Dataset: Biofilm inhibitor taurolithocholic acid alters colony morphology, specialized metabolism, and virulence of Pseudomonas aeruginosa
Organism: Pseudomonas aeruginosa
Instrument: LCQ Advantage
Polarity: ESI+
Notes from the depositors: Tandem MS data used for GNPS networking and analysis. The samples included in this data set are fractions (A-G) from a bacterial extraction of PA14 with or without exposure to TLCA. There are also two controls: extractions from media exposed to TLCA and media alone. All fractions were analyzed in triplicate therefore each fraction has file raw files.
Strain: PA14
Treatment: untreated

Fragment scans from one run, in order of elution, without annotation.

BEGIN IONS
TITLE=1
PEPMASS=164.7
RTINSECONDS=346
89.7 5
104.7 12
107.8 13
118.6 9
120.6 11
127.7 7
129.8 9
131.6 37
132.7 53
133.7 52
135.2 7
136.6 9
145.8 7
146.7 18
147.6 7
149.5 100
150.5 42
164.7 15
END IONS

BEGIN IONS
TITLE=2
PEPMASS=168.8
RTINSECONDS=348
105.3 6
106.9 8
108.7 6
112.6 5
121.7 7
123.0 4
134.3 2
136.6 15
150.0 14
150.8 100
151.7 3
154.7 12
END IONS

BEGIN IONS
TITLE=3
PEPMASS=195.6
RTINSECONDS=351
79.8 4
88.7 3
89.5 5
132.8 12
135.0 17
150.7 5
160.8 3
163.1 58
163.8 100
166.8 10
168.0 10
177.0 35
178.9 17
180.1 21
181.4 85
END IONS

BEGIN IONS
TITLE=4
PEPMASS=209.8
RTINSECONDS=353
73.0 12
88.7 5
106.7 6
146.6 11
162.7 8
164.9 5
173.0 22
177.1 29
177.7 100
178.8 28
181.5 7
183.5 15
190.9 26
191.8 22
192.7 45
194.4 25
195.6 28
206.8 28
END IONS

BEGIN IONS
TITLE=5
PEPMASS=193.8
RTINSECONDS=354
84.4 17
109.0 5
117.2 4
130.9 10
148.9 4
161.8 49
174.7 8
175.7 28
176.7 20
177.7 5
179.5 100
193.6 17
END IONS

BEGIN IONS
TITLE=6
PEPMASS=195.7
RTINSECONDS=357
88.8 8
106.1 2
106.9 5
136.2 8
149.1 2
150.9 6
160.5 10
162.9 35
163.6 100
168.1 4
176.9 35
178.9 9
180.7 42
181.6 61
END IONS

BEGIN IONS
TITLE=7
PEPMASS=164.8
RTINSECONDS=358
89.9 8
90.7 5
104.9 10
106.9 3
107.8 8
117.6 13
118.9 7
119.7 13
120.7 23
124.1 2
131.7 26
132.6 28
133.6 100
135.6 5
137.2 3
146.8 5
149.6 91
150.7 20
162.8 4
164.8 6
END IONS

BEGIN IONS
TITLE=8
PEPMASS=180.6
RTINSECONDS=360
84.8 3
92.8 5
105.0 27
105.8 2
122.9 10
126.7 5
144.9 4
148.9 6
149.8 6
150.8 5
161.1 6
162.8 100
165.5 9
166.8 6
END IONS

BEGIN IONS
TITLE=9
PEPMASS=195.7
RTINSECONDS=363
132.7 7
134.7 3
148.7 2
160.8 4
162.8 5
163.7 100
176.7 4
177.7 7
179.0 12
180.4 6
181.4 35
195.7 10
END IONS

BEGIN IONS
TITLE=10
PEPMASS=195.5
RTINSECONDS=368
88.8 18
120.5 10
122.9 23
134.7 7
149.6 12
150.9 15
160.8 10
163.0 29
163.7 99
164.8 6
166.2 10
177.0 100
177.7 16
178.6 51
180.3 88
181.4 77
185.6 6
END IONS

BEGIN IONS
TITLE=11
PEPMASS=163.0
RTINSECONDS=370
86.9 59
88.9 51
100.6 27
105.0 30
106.1 100
106.7 79
116.6 25
120.7 4
129.4 11
131.0 78
131.7 29
133.5 52
134.9 45
144.9 40
145.7 21
148.1 49
149.5 58
162.9 30
END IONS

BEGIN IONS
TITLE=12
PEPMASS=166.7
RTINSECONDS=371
56.8 5
74.8 9
93.1 3
104.8 20
119.7 20
120.7 11
131.6 14
133.6 13
134.3 19
134.9 40
138.8 17
147.0 27
147.9 6
148.7 77
149.4 4
150.9 14
152.5 100
166.9 9
END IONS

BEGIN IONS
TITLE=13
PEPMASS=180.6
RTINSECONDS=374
104.9 33
106.8 9
123.0 25
135.0 21
147.4 24
148.7 34
162.2 11
162.9 100
165.4 8
166.5 8
180.3 5
END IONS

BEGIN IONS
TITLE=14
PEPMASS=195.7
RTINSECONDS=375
88.9 3
110.6 7
132.6 10
138.8 4
160.7 4
162.7 4
163.7 100
166.6 2
176.9 9
178.3 11
178.9 5
180.2 6
181.4 65
195.7 4
END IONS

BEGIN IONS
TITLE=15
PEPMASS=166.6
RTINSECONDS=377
94.6 14
104.8 36
105.5 2
119.9 20
120.8 23
122.7 10
130.8 9
131.8 2
133.6 8
134.8 37
138.9 16
148.9 42
149.6 11
151.5 7
152.5 100
END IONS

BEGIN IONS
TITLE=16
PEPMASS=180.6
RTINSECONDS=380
105.0 13
108.0 7
110.6 4
122.8 38
138.4 7
148.7 26
161.8 11
162.8 100
165.6 6
166.5 22
181.0 9
END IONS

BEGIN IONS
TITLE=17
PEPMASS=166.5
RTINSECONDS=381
94.2 7
105.0 33
108.7 23
120.1 13
122.7 6
124.8 6
130.5 13
134.7 26
140.5 3
148.5 68
151.1 56
151.7 10
152.6 100
156.7 11
166.5 5
END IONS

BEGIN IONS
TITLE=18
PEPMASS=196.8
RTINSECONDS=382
94.8 2
108.8 5
132.9 5
163.7 100
164.7 14
178.8 27
180.9 12
181.5 32
182.6 5
196.4 4
197.0 4
END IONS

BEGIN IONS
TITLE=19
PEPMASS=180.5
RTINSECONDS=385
86.5 3
104.7 23
105.5 3
107.3 5
120.9 9
123.0 25
132.7 2
138.9 3
148.6 7
151.7 15
152.6 10
162.7 100
165.9 14
166.5 7
180.7 3
END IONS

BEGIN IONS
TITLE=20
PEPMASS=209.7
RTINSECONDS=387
88.7 27
105.1 8
130.9 50
162.6 17
164.0 37
164.6 4
172.5 7
175.0 5
177.7 41
181.1 31
191.8 17
192.8 24
194.9 20
195.6 100
209.7 10
END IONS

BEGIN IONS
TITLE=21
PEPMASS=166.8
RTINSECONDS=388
69.2 5
104.7 9
106.5 3
109.0 14
120.9 28
122.7 7
124.1 5
130.9 6
134.7 41
137.9 6
138.9 4
147.9 4
148.7 10
152.6 100
END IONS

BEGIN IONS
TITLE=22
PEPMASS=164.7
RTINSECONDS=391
71.5 5
90.1 3
92.8 6
102.3 7
104.8 4
105.6 4
106.7 9
117.6 7
119.7 25
121.0 3
131.7 46
132.9 20
133.6 24
135.6 4
136.6 3
146.8 31
149.6 100
150.6 74
END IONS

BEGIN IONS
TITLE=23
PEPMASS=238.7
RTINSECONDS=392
86.8 4
132.8 4
144.7 5
159.9 7
162.8 100
193.5 3
210.8 3
220.7 15
224.5 6
228.6 20
232.0 13
END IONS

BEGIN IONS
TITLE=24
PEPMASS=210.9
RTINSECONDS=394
95.9 5
108.8 15
119.0 7
148.2 6
149.0 100
154.8 5
170.9 8
174.9 12
175.9 3
182.7 14
192.7 26
196.6 27
END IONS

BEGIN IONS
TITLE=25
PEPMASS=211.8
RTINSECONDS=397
122.9 7
123.9 12
130.9 32
137.8 7
146.6 5
149.0 100
149.8 10
173.8 6
174.8 3
175.8 4
183.2 8
192.7 8
193.6 6
194.6 54
197.9 6
END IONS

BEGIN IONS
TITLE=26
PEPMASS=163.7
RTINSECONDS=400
56.8 14
68.8 7
88.1 8
88.9 28
104.9 75
105.7 5
117.7 7
119.3 16
130.7 25
131.7 37
133.5 45
135.8 10
144.8 46
146.8 3
148.5 39
149.6 100
164.1 5
END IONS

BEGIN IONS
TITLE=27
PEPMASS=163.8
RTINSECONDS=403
88.8 5
100.9 7
102.8 4
104.8 13
105.8 17
106.7 40
117.2 25
119.6 35
130.7 9
131.6 62
132.6 12
133.7 33
144.8 21
148.5 11
149.6 100
152.7 17
163.7 2
END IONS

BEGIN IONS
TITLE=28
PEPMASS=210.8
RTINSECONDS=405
104.8 6
124.8 6
146.7 3
149.0 100
149.7 8
163.8 6
178.6 6
182.9 17
192.1 19
192.8 67
193.7 14
194.4 10
195.2 16
196.4 13
END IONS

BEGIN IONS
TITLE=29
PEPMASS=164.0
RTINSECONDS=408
56.8 6
84.6 3
88.7 5
104.8 13
106.8 6
116.8 3
117.7 4
118.8 7
119.8 13
120.7 11
128.5 2
131.6 16
132.7 8
133.6 26
134.5 3
136.6 4
146.1 4
149.6 100
164.0 10
END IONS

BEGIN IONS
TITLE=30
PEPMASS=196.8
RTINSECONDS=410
78.8 8
86.8 3
95.3 2
132.7 4
134.9 2
140.9 4
151.0 12
160.8 2
163.7 100
164.6 20
178.3 5
178.9 26
179.9 4
181.3 91
182.2 2
196.9 4
END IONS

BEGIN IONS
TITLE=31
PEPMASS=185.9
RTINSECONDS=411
84.0 6
95.5 5
106.8 10
123.2 9
134.9 9
138.8 3
144.8 9
149.0 33
151.0 27
152.6 30
153.9 4
159.0 29
165.5 13
166.2 8
166.9 48
167.8 22
168.7 100
171.8 20
END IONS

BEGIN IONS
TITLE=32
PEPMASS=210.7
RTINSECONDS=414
104.5 8
109.2 6
119.0 8
130.4 4
138.8 7
148.9 100
150.1 7
166.9 4
173.1 4
175.6 3
178.6 2
182.8 21
187.8 7
192.7 16
195.0 19
195.7 7
196.6 11
200.9 3
END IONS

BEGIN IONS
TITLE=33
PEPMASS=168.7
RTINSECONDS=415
72.5 3
93.0 3
94.9 6
97.9 4
106.8 9
108.8 3
120.5 12
132.7 4
135.8 15
136.6 3
140.6 2
149.4 8
150.8 100
154.5 18
END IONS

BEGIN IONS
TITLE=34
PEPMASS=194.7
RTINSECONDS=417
71.7 5
101.0 6
108.6 4
114.6 2
130.8 3
138.0 7
149.7 4
161.7 12
162.7 5
176.5 42
177.5 4
179.5 100
180.2 2
182.8 3
195.1 18
END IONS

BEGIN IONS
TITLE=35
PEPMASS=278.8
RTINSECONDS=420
149.0 87
162.7 7
166.8 17
203.9 37
204.7 100
222.7 10
245.9 11
247.6 5
248.6 21
260.0 12
261.0 32
263.7 48
276.6 8
END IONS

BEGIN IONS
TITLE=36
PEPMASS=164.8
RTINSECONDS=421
85.4 5
89.7 9
93.5 2
102.8 8
117.8 17
119.8 10
120.6 27
131.7 29
132.7 53
133.7 65
146.6 22
149.8 100
150.7 35
END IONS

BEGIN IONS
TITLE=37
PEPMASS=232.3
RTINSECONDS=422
86.9 16
108.8 30
168.8 62
170.6 33
189.2 12
196.9 11
201.4 31
214.1 100
217.0 16
229.4 48
END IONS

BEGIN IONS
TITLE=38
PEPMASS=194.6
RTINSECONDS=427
84.6 6
88.8 14
90.9 23
109.0 10
120.8 4
132.8 12
138.2 48
145.7 3
152.0 6
152.8 4
161.6 55
162.7 24
175.9 5
176.8 66
178.5 5
179.6 45
180.7 15
195.0 100
END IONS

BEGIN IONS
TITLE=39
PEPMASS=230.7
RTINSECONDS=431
114.7 28
125.0 43
163.0 8
168.9 21
170.2 26
185.0 15
188.7 14
199.2 34
202.8 28
204.4 4
213.2 100
213.9 37
215.7 22
216.8 41
218.6 23
230.8 55
END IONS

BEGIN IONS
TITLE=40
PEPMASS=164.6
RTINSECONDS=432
54.7 6
79.0 4
90.0 4
103.6 3
104.8 12
106.7 5
117.6 10
119.7 8
120.6 8
131.6 11
132.8 27
133.7 57
135.7 7
145.7 4
146.6 17
149.6 100
150.6 28
END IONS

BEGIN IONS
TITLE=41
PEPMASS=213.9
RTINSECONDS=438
66.6 14
101.3 3
114.0 27
118.9 13
135.0 6
150.9 4
157.6 100
167.5 7
170.7 5
176.9 24
178.8 5
180.5 28
194.8 66
214.0 7
END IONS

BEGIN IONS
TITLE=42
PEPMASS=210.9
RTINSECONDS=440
95.1 5
124.7 16
134.1 13
136.9 34
146.4 9
148.8 100
158.3 9
174.4 5
175.6 3
178.7 2
181.9 15
191.2 15
192.7 13
210.9 3
END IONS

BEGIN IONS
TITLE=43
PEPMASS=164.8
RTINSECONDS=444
104.8 10
117.8 4
119.4 9
123.5 3
129.7 15
131.9 15
132.6 68
133.8 14
135.9 15
146.6 9
149.5 100
150.6 31
164.9 19
END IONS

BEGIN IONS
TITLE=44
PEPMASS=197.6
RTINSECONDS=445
98.6 9
105.8 11
107.0 4
110.8 4
121.9 7
128.2 6
130.6 2
134.9 10
140.7 6
150.2 23
163.4 11
164.7 100
168.7 12
178.8 71
180.7 7
181.6 12
182.6 53
END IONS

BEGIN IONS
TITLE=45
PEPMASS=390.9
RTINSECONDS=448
112.0 4
148.9 100
166.7 63
180.7 7
208.8 4
259.0 3
259.9 3
278.7 60
299.8 8
325.4 4
337.2 11
375.7 19
376.8 10
END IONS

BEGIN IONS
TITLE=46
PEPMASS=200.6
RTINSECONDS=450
110.8 20
112.2 10
129.0 13
144.3 4
157.7 19
163.7 12
165.0 45
167.7 12
168.5 49
172.9 42
181.0 4
182.0 23
182.9 100
186.7 7
END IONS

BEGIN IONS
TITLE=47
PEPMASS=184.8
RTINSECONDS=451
59.8 21
68.9 7
106.7 8
110.7 31
121.0 12
124.7 21
137.8 19
139.0 35
143.0 12
149.0 21
152.7 12
154.8 5
157.1 8
166.2 27
167.0 100
170.3 16
END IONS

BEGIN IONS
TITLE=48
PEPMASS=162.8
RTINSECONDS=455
93.1 32
104.9 100
106.3 9
116.9 11
129.9 19
143.8 19
144.6 36
148.6 94
162.7 46
END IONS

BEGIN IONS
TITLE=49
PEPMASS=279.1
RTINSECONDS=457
135.9 18
149.1 59
166.9 55
202.8 15
204.6 100
250.6 7
260.9 5
END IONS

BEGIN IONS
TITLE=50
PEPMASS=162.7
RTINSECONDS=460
88.7 34
92.7 12
106.9 25
115.6 3
118.1 4
118.8 5
126.8 6
129.6 6
130.7 10
133.3 13
134.7 3
144.8 23
148.4 100
151.9 7
162.5 50
END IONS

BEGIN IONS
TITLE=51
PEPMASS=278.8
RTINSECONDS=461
137.7 9
148.7 5
200.9 7
203.2 4
204.5 100
236.4 10
249.2 19
250.2 24
263.6 23
264.5 8
END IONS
